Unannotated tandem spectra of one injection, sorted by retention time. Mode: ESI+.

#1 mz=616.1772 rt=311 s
60-100%: 616.1764 | 25-60%: 557.1671 | 5-25%: 558.1714 / 540.0106 / 614.1843 / 559.1670 | 0-5%: 498.1542 / 374.0246 / 573.1553 / 290.9330 / 270.9077 / 517.8109 / 393.9720 / 543.1495 / 477.9867 / 326.8981 / 366.8073 / 186.9689 / 197.1180 / 401.7864 / 114.0910 / 249.9370 / 331.9547 / 415.9689 / 194.9215 / 539.3917 / 513.1425 / 555.1667 / 289.9361 / 352.9456 / 451.0080 / 366.8412 / 455.9693 / 556.1611 / 515.0943 / 101.9839

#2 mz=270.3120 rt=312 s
60-100%: 270.3160 | 25-60%: 186.2206 | 5-25%: 268.0073 / 202.0666 / 212.9614 / 119.0873 / 130.9958 / 184.2039 / 98.9882 / 187.2241 / 151.0312 / 132.9265 / 166.9880 / 136.1164 / 85.1005 | 0-5%: 188.2301

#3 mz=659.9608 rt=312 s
60-100%: 616.1794 | 25-60%: 617.1796 / 614.1614 | 5-25%: 618.1858 / 632.1806 / 456.9883 / 230.0129 / 572.1625 / 158.9624 / 576.5552 / 465.0453 / 426.9594 / 301.1636 / 452.8212 / 586.1857 / 388.9424 / 328.8940 / 446.9613 / 388.9148 / 570.1837 / 480.9153 / 301.9117 / 459.0387 / 613.1857 / 639.2105 / 418.9894 / 542.7731 / 621.1737 / 200.9537 / 506.7584 / 352.8423 / 379.8407 / 445.8173 / 456.8260 / 616.0404 / 394.8308

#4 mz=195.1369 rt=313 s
60-100%: 135.0438 / 107.0486 | 5-25%: 151.0612 / 136.0486 / 109.9517 / 98.0593 / 179.0928 / 91.0739 / 135.0885 / 77.0372 / 137.0614 / 188.9767 / 149.1086 / 95.0491

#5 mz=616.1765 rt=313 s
60-100%: 616.1777 | 25-60%: 557.1674 | 5-25%: 558.1662 / 559.1751 / 572.1566 / 614.1842 | 0-5%: 555.1752 / 498.1505 / 477.9836 / 540.0126 / 499.1490 / 556.1657 / 352.9474 / 393.9774 / 497.1697 / 470.1042 / 543.1480 / 228.9683 / 528.1600 / 216.1298 / 415.9742 / 557.0424 / 467.3734 / 395.9644 / 458.9949 / 476.0035 / 326.2548 / 408.8795 / 362.8716 / 416.1971 / 434.9809 / 455.9793 / 554.1441 / 393.0298 / 435.9604 / 558.0183

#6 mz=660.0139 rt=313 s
60-100%: 616.1741 / 617.1777 | 5-25%: 557.1635 / 264.9333 / 632.1754 / 617.5728 / 80.9494 / 379.7920 / 633.1253 / 618.1750 / 296.8678 / 603.1503 / 400.9788 / 545.1437 / 546.7704 / 570.1751 / 559.1416 / 592.1699 / 436.8186 / 637.8193 / 564.8989 / 522.1300 / 183.1509 / 204.9733 / 242.9391 / 262.9310 / 554.7950 / 428.8565 / 511.1525 / 519.3113 / 525.7734 / 163.9614 / 171.0725 / 479.8747 / 558.1673 / 572.1409

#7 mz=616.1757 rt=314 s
60-100%: 616.1765 | 25-60%: 557.1608 / 558.1634 | 5-25%: 614.1799 / 540.0106 / 413.9830 | 0-5%: 498.1412 / 498.1747 / 559.1686 / 556.1689 / 573.1503 / 555.1642 / 393.9753 / 477.9922 / 496.1640 / 499.1498 / 543.1393 / 500.1502 / 379.0052 / 558.0152 / 475.9953 / 288.9262 / 248.9160 / 351.8947 / 436.0493 / 541.8943 / 458.0007 / 232.9187 / 267.9434 / 614.2950 / 417.6547 / 328.9520 / 394.9700 / 311.0008 / 541.1471 / 384.8106

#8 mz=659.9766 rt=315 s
60-100%: 616.1762 | 25-60%: 617.1757 / 557.1618 | 5-25%: 559.1478 / 614.1671 / 256.0242 / 450.9272 / 625.3912 / 632.1736 / 294.9023 / 440.8964 / 558.1657 / 133.9877 / 206.8941 / 90.9748 / 118.0017 | 0-5%: 185.1637 / 372.9217 / 399.8477 / 107.0464 / 254.8967 / 314.8143 / 367.9846 / 140.0614 / 379.2083 / 518.7675 / 322.8841 / 403.0191 / 410.7852 / 476.8603 / 158.9615 / 245.9462 / 321.8874 / 413.9319 / 460.8958 / 617.0948

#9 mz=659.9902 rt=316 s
60-100%: 616.1773 | 25-60%: 617.1873 | 5-25%: 557.1672 / 558.1713 / 572.2059 / 574.8867 / 574.1357 / 513.1573 / 90.9749 / 241.0415 / 618.1772 / 337.2726 / 559.1435 / 200.9561 / 256.9091 / 99.9885 | 0-5%: 208.9048 / 338.0121 / 634.1890 / 518.2078 / 335.8709 / 421.2103 / 478.9335 / 158.9677 / 631.1783 / 302.9900 / 336.8661 / 515.1252 / 80.9506 / 264.8174 / 406.7823 / 452.8379 / 536.7226 / 617.1243 / 617.6087 / 324.9132

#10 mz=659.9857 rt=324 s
60-100%: 616.1754 | 25-60%: 617.1765 | 5-25%: 557.1662 / 558.1709 / 617.2410 / 634.1776 / 314.8473 / 396.9572 / 619.1763 / 331.1794 / 614.1535 / 615.1874 / 529.6011 / 252.8831 / 382.8885 / 622.6028 / 388.8852 / 521.1293 / 395.0158 / 632.1659 / 544.8647 / 617.0927 / 219.0454 / 485.3133 / 512.7051 | 0-5%: 165.9200 / 634.3177 / 556.7369 / 616.0248 / 498.1582 / 184.9096 / 213.0963 / 462.7663 / 435.8003 / 531.3158 / 538.8861

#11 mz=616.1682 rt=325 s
60-100%: 616.1745 / 557.1636 | 5-25%: 558.1670 / 614.1810 / 572.1520 | 0-5%: 556.1678 / 498.1508 / 555.1652 / 558.0314 / 475.9901 / 289.9429 / 558.1125 / 559.1787 / 477.9800 / 539.9985 / 206.9635 / 351.9633 / 573.1452 / 290.9264 / 130.9590 / 408.9020 / 557.0326 / 222.9922 / 125.9951 / 187.9687 / 247.9344 / 560.1663 / 602.1523 / 268.9410 / 542.9269 / 345.8485 / 559.1086 / 458.0056 / 495.9981 / 359.0202 / 396.9536

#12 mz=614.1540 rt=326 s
60-100%: 557.1661 | 25-60%: 558.1652 | 5-25%: 572.1543 / 573.1508 / 498.1672 / 559.1516 | 0-5%: 543.1512 / 497.9987 / 556.1649 / 559.2018 / 126.9477 / 169.0834 / 553.1657 / 390.8486 / 486.8068 / 547.8672 / 560.1713 / 500.1685 / 562.5191 / 540.8440 / 365.9080 / 556.5729 / 253.0950 / 238.9341 / 278.8922 / 282.9098 / 557.0168 / 292.9196 / 570.9019 / 430.7022 / 599.1561 / 481.8010 / 555.1392 / 384.8304 / 405.4339 / 513.1397

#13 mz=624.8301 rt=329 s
60-100%: 622.0284 | 5-25%: 623.0308 / 540.0055 / 558.0181 / 477.9868 | 0-5%: 393.9718 / 455.9861 / 541.0090 / 475.9963 / 413.9741 / 331.9526 / 415.9722 / 245.9369 / 559.0222 / 351.9602 / 371.9674 / 289.9439 / 395.9662 / 478.9823

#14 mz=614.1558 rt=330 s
60-100%: 557.1661 | 25-60%: 558.1671 | 5-25%: 559.1724 / 572.1464 / 528.1574 / 557.1049 | 0-5%: 283.1309 / 498.1522 / 555.1828 / 584.1765 / 556.1948 / 515.1441 / 555.1395 / 456.8307 / 513.1393 / 182.0519 / 243.0530 / 572.1905 / 422.9818 / 543.1374 / 90.9749 / 558.8386 / 360.8788 / 587.3150 / 167.9979 / 314.9019 / 487.1448 / 496.1461 / 556.7271 / 140.0677 / 162.9401 / 394.7947 / 200.9515 / 250.9046 / 298.9788 / 338.8779

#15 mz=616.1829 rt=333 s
60-100%: 616.1771 | 25-60%: 557.1650 | 5-25%: 558.1661 / 614.1788 / 555.1714 / 559.1686 | 0-5%: 572.1534 / 413.9831 / 498.1494 / 477.9897 / 476.0007 / 540.0121 / 274.9275 / 167.9994 / 555.1354 / 415.9754 / 543.1501 / 499.1456 / 528.1563 / 125.9969 / 550.6378 / 557.9998 / 420.8326 / 366.8175 / 573.1499 / 352.9525 / 90.9742 / 556.1597 / 507.5681 / 213.1528 / 234.8363 / 527.1719 / 249.9872 / 272.0288 / 294.9384 / 247.9353

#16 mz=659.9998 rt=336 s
60-100%: 617.1779 / 616.1822 | 25-60%: 557.1635 | 5-25%: 558.1669 / 618.1855 / 634.2043 / 559.1678 / 528.1426 / 632.1805 / 504.5183 / 200.9485 / 502.8186 / 265.9286 / 422.8876 / 437.1894 / 398.8476 / 572.1505 / 452.8626 / 513.1703 / 484.1321 / 245.0718 / 263.9343 / 426.8854 / 575.1501 / 266.9304 / 388.8782 / 558.9742 / 600.1492 / 184.8895 | 0-5%: 203.0289 / 320.8748 / 561.1619 / 598.1769 / 651.1687 / 641.9784 / 324.8707

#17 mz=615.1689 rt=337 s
60-100%: 557.1638 | 25-60%: 558.1668 | 5-25%: 555.1698 / 572.1542 / 556.1705 / 559.1769 / 80.9490 / 498.1387 / 497.1710 | 0-5%: 511.1479 / 598.1780 / 490.8373 / 539.9922 / 302.8714 / 305.8294 / 343.8781 / 496.1612 / 532.7915 / 213.0145 / 485.8490 / 529.1701 / 476.1801 / 544.1515 / 421.1066 / 543.1520 / 556.9581 / 540.3803 / 555.8416 / 220.9312 / 292.9228 / 385.8068 / 574.1601 / 574.2380 / 465.1537 / 546.8358 / 284.1750

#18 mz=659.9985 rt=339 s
60-100%: 616.1772 | 25-60%: 617.1805 | 5-25%: 557.1650 / 558.1578 / 618.1947 / 559.1459 / 200.9462 / 360.9013 / 472.1606 / 634.1742 / 523.1052 / 560.2372 / 349.0296 / 619.1842 / 406.8835 / 534.6710 / 632.1521 / 526.1676 / 609.7068 / 420.8975 / 630.1578 / 458.8412 / 633.1847 / 262.9345 / 158.9630 / 163.9788 / 460.8185 / 512.2827 | 0-5%: 488.1082 / 498.1503 / 511.1382 / 574.1655 / 527.0413 / 615.1770 / 292.9141 / 544.1624

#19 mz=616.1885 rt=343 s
60-100%: 557.1636 | 5-25%: 558.1711 / 614.1778 / 559.1747 / 540.0141 / 555.1748 / 573.1537 / 572.1506 / 393.9670 / 477.9847 | 0-5%: 556.1719 / 498.1505 / 475.9982 / 331.9523 / 455.9919 / 225.9722 / 274.9301 / 430.7579 / 415.0597 / 426.8886 / 566.9164 / 291.9425 / 467.0666 / 148.9496 / 554.1393 / 602.0299 / 527.1495 / 536.8242 / 558.0142 / 158.9734 / 440.7986 / 200.9770 / 125.9862 / 502.8001 / 528.1602 / 613.2916

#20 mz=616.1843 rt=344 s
60-100%: 616.1788 | 25-60%: 557.1625 | 5-25%: 558.1680 / 614.1797 / 572.1493 | 0-5%: 555.1711 / 559.1653 / 498.1471 / 540.0049 / 475.9990 / 573.1501 / 543.1531 / 556.1678 / 477.9832 / 393.9750 / 295.1757 / 557.0673 / 494.9789 / 542.1296 / 168.0045 / 252.8976 / 538.1673 / 614.5292 / 373.9648 / 436.9916 / 554.1644 / 290.9223 / 573.2664 / 511.1140 / 557.8525 / 571.1651 / 589.4139 / 499.1451 / 208.9491 / 586.1099 / 558.0833

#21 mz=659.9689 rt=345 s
60-100%: 616.1787 | 25-60%: 617.1818 / 557.1694 / 618.1773 | 5-25%: 558.1689 / 258.9154 / 236.9242 / 543.1502 / 325.1646 / 614.1896 / 578.7689 / 614.1342 / 319.1794 / 560.8765 / 80.9523 / 212.9311 / 323.0005 / 242.8977 / 450.7838 / 582.1683 / 174.9476 / 613.9440 / 632.1899 / 200.9480 / 91.9827 / 276.9912 / 462.9722 / 510.0721 / 609.9421 / 402.9390 / 616.0562 / 527.3145 / 95.0116 / 462.8584 / 580.9594 / 482.7896

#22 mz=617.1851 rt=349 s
60-100%: 557.1633 / 540.0048 / 617.1763 | 25-60%: 558.1654 / 477.9858 / 558.0129 | 5-25%: 393.9739 / 615.1797 / 614.1746 / 455.9869 / 413.9751 / 498.1445 / 555.1727 / 475.9954 / 559.1689 / 415.9709 / 354.9365 / 519.9995 / 572.1552 / 125.9913 / 499.1567 / 573.1533 / 331.9538 / 351.9626 | 0-5%: 457.9868 / 556.1688 / 543.1461 / 353.9370 / 528.1723 / 204.9718 / 373.9687 / 227.9218 / 249.9015 / 329.9571 / 435.9761 / 371.9691

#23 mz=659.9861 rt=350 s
60-100%: 616.1783 / 617.1791 | 25-60%: 557.1615 | 5-25%: 618.1833 / 558.1628 / 328.8372 / 140.0656 / 619.1666 / 371.8849 / 236.9274 / 635.1740 | 0-5%: 398.9571 / 559.1856 / 370.8357 / 343.7654 / 201.8976 / 615.5831 / 536.7918 / 544.1727 / 590.1193 / 244.8607 / 322.8958 / 572.1448 / 254.8954 / 616.0892 / 540.1266 / 560.1749 / 574.1813 / 589.5673 / 397.2022 / 429.0208 / 570.1606 / 336.9280 / 528.9806 / 272.9148 / 420.8403

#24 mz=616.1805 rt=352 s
60-100%: 616.1761 | 25-60%: 557.1639 | 5-25%: 558.1667 / 614.1819 / 555.1670 / 540.0075 | 0-5%: 559.1656 / 498.1514 / 331.9495 / 556.1635 / 543.1527 / 477.9890 / 572.1530 / 558.0087 / 349.9682 / 526.1489 / 586.1658 / 158.9704 / 286.8930 / 497.1342 / 486.0897 / 558.9113 / 571.1611 / 125.9983 / 499.1459 / 560.1606 / 342.9970 / 361.1519 / 393.9649 / 110.0703 / 573.1552 / 484.1425 / 560.2087 / 313.9431 / 288.9193 / 408.8473

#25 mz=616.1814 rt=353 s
60-100%: 616.1769 / 557.1639 | 5-25%: 558.1658 / 614.1797 / 572.1471 / 540.0026 | 0-5%: 555.1707 / 558.0110 / 498.1457 / 559.1567 / 455.9878 / 543.1577 / 477.9941 / 556.1562 / 288.9541 / 607.5737 / 331.9554 / 351.9604 / 336.1014 / 412.2004 / 133.9798 / 573.1517 / 314.8970 / 544.1325 / 355.2679 / 486.8471 / 596.5737 / 475.3373 / 556.9739 / 555.3121 / 594.7565 / 417.1526 / 144.0394 / 353.1030 / 512.1405 / 539.1531

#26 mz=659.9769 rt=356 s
60-100%: 616.1724 | 25-60%: 617.1901 | 5-25%: 557.1660 / 618.1870 / 619.1783 / 615.1877 / 634.1918 / 128.9518 / 539.1483 / 571.8290 / 185.0868 / 419.9980 / 482.9145 / 617.1116 / 226.9441 / 650.1834 | 0-5%: 132.9904 / 560.1664 / 174.9507 / 481.7152 / 573.1519 / 615.1525 / 198.9187 / 242.9001 / 342.9014 / 559.1357 / 345.0050 / 507.2083 / 292.9702 / 616.0946 / 648.8196 / 352.8622 / 657.3339 / 558.1497 / 526.2062 / 581.6537

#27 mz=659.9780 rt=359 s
60-100%: 616.1776 | 25-60%: 617.1780 | 5-25%: 557.1621 / 618.1787 / 558.1693 / 262.9194 / 128.9569 / 593.9084 / 391.1608 | 0-5%: 614.1799 / 503.2917 / 603.1678 / 394.8880 / 132.9858 / 617.9069 / 264.9300 / 619.1694 / 352.9208 / 404.9891 / 274.0240 / 116.9194 / 162.0147 / 400.8440 / 521.1255 / 264.8324 / 234.9087 / 412.8265 / 186.1256 / 200.9543 / 323.1609 / 410.0971 / 499.1382 / 573.1672 / 572.1490 / 397.9419 / 485.6917

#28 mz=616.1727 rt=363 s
60-100%: 616.1765 | 25-60%: 557.1627 | 5-25%: 558.1667 / 614.1807 | 0-5%: 559.1677 / 498.1552 / 499.1496 / 556.1761 / 540.0267 / 393.9787 / 475.9847 / 455.9814 / 226.9586 / 544.1584 / 555.1627 / 125.9886 / 457.9843 / 269.9695 / 601.1625 / 351.2243 / 419.2368 / 526.1591 / 555.9885 / 333.0066 / 496.0611 / 497.1350 / 90.9801 / 557.5632 / 406.0494 / 536.3343 / 571.1672 / 80.9515 / 308.9164 / 545.1663 / 293.3087 / 129.0997

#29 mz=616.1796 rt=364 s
60-100%: 616.1757 | 25-60%: 557.1628 | 5-25%: 558.1662 / 614.1750 | 0-5%: 498.1491 / 559.1708 / 556.1730 / 572.1521 / 555.1644 / 540.0026 / 544.1512 / 351.9632 / 372.1116 / 553.1592 / 528.1331 / 517.5166 / 499.1750 / 573.1614 / 137.0987 / 500.3513 / 613.3068 / 128.9536 / 412.1219 / 483.2400 / 280.9922 / 525.0941 / 250.8290 / 392.8717 / 574.1500 / 500.4818 / 562.2251 / 266.9253 / 299.1266 / 415.9657 / 420.8838 / 208.9636

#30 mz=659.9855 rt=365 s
60-100%: 616.1773 | 25-60%: 617.1824 | 5-25%: 558.1672 / 557.1691 / 618.1824 / 128.9552 / 572.1526 / 498.1488 / 634.1974 / 543.1480 / 601.9630 / 612.1829 | 0-5%: 502.1512 / 545.1612 / 140.0658 / 573.1567 / 521.1443 / 615.1875 / 620.1688 / 550.7758 / 615.1505 / 158.0567 / 201.0082 / 557.1004 / 236.8849 / 172.9783 / 250.9701 / 448.8277 / 526.9039 / 215.0547 / 526.8644 / 158.9688 / 332.9098 / 340.8551 / 357.0752 / 616.6271

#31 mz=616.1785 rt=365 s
60-100%: 616.1766 | 25-60%: 557.1625 | 5-25%: 558.1685 / 614.1797 | 0-5%: 555.1663 / 540.0037 / 556.1675 / 498.1462 / 572.1414 / 559.1694 / 477.9890 / 351.9611 / 216.9241 / 544.1479 / 499.1563 / 415.9702 / 529.1719 / 542.1610 / 510.3837 / 530.4937 / 244.8846 / 601.1420 / 556.8923 / 331.9592 / 128.9554 / 503.8626 / 287.9521 / 491.1701 / 334.9349 / 543.3248 / 556.7961 / 248.8887 / 555.1089 / 582.9198 / 488.9184 / 539.1591

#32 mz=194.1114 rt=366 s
60-100%: 135.0444 / 107.0485 | 5-25%: 108.0518 / 83.0578 / 152.0955 / 194.1134 / 167.0570

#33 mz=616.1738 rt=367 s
60-100%: 616.1767 | 25-60%: 557.1617 | 5-25%: 558.1676 / 559.1683 | 0-5%: 614.1780 / 498.1498 / 540.0096 / 477.9870 / 573.1611 / 499.1464 / 572.1553 / 558.0267 / 555.1669 / 331.9527 / 457.9805 / 393.9732 / 601.1631 / 556.1611 / 415.9771 / 475.9960 / 544.1481 / 175.0185 / 526.1384 / 543.1461 / 529.1443 / 299.0259 / 511.1616 / 416.9479 / 527.1510 / 557.0958 / 304.9160 / 497.1320 / 188.9643 / 348.8670 / 528.1349 / 600.3526

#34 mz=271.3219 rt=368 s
60-100%: 271.3184 / 186.2207 | 5-25%: 133.0970 / 117.0107 / 207.9472 / 242.2457 / 269.0887 / 209.0581 / 124.0915 / 98.1104 / 254.2413 / 187.2219 / 192.0941

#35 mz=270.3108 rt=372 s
60-100%: 270.3145 | 25-60%: 186.2195 | 5-25%: 81.0335 / 135.0462 / 206.9718 / 268.2096 / 254.2543 / 159.1216 | 0-5%: 219.8706 / 226.2570

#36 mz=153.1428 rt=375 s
60-100%: 125.1089 / 96.0828 / 111.0977 | 25-60%: 116.9277 / 112.1011 / 82.0403 / 124.0369 / 151.0871

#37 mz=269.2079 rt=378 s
60-100%: 184.2030 / 114.1291 | 25-60%: 102.1280 / 222.1395 / 269.2082 / 186.2171 / 228.9827 / 186.2338 / 249.0551 / 232.8717 / 209.1376

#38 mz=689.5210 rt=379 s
60-100%: 689.5190 | 5-25%: 614.1942 / 616.1749 / 200.9539 / 255.0859 / 302.9805 / 650.7926 / 487.9064 / 673.4891 / 587.1342 / 573.1561 / 263.0873 / 351.1873 / 525.1599 / 558.0439 / 316.9669 / 488.8853 / 586.1323 / 342.1515 / 377.2395 / 650.1735 / 664.1520 / 216.1452 / 336.9222 / 596.1392 / 633.1583 / 649.1620 / 210.8527 / 132.9847 / 239.0196 / 362.8609 / 502.8275 / 128.9524 / 130.9582 / 280.8957 / 524.3680

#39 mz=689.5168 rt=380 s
60-100%: 689.5172 | 5-25%: 200.9538 / 158.9656 / 126.9529 / 543.1298 | 0-5%: 408.2387 / 236.9364 / 444.9586 / 120.9899 / 296.8807 / 648.1428 / 618.1505 / 584.9524 / 301.1789 / 472.9722 / 575.1400 / 216.9196 / 419.1270 / 607.1801 / 226.9450 / 330.8429 / 522.8328 / 591.1363 / 654.1190 / 628.1523 / 282.8885 / 585.1520 / 672.9785 / 352.8976 / 615.1642 / 616.2100 / 395.2253 / 523.1576 / 557.1813 / 627.0046

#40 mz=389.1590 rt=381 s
60-100%: 247.0478 / 211.0241 | 25-60%: 323.0767 / 229.0383 / 287.0551 | 5-25%: 212.0310 / 305.0600 / 324.0773 / 306.0729 / 345.1989 / 229.7697 / 248.0638 / 172.9944 / 91.0546 / 211.1309 / 251.0567 / 288.0504 / 333.1607 / 325.0586 / 76.0261 / 249.0457 / 288.1451 / 351.0710 / 230.0421 / 307.0681 | 0-5%: 305.0288 / 269.0470

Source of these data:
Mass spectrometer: maXis
Sample: run type: blank; method: polar C18 reverse phase, positive ESI, maXis Q-ToF
Study: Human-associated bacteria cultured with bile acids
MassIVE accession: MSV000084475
